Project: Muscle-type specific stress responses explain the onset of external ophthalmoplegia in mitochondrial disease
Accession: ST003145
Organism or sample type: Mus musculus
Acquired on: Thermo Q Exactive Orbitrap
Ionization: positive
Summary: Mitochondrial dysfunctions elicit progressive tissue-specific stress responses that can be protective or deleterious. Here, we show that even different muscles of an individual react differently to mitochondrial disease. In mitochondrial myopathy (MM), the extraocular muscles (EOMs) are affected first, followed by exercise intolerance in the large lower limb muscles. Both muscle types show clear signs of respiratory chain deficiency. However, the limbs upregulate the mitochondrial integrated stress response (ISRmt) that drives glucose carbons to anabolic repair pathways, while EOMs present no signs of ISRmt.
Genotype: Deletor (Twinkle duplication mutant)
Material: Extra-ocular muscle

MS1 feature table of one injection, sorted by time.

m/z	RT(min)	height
61.028	5.09	1.3e5
112.076	5.09	1.2e5
143.107	5.09	1.2e5
107.070	5.09	1.2e5
152.071	5.09	1.1e5
56.013	5.09	1.1e5
55.018	5.09	8.8e4
81.045	5.11	6.2e5
61.029	5.11	2.1e5
71.013	5.11	1.7e5
119.082	5.11	1.2e5
123.040	5.11	1.2e5
67.029	5.11	1.1e5
180.102	5.11	1.0e5
153.091	5.11	1.0e5
268.085	5.13	1.3e6
144.066	5.13	5.4e5
268.220	5.13	5.3e5
67.025	5.13	5.3e5
139.073	5.13	2.9e5
268.571	5.13	2.3e5
177.087	5.13	1.8e5
57.033	5.13	1.4e5
171.102	5.13	1.0e5
301.140	5.15	2.7e5
294.100	5.15	1.9e5
267.637	5.15	1.7e5
274.165	5.15	1.3e5
123.117	5.17	6.3e5
139.074	5.17	3.7e5
57.034	5.17	2.6e5
73.028	5.17	2.5e5
268.068	5.17	2.4e5
461.181	5.18	5.0e5
149.092	5.18	3.6e5
268.076	5.18	2.8e5
185.173	5.18	1.3e5
216.123	5.18	1.1e5
210.170	5.18	1.0e5
128.107	5.20	2.6e5
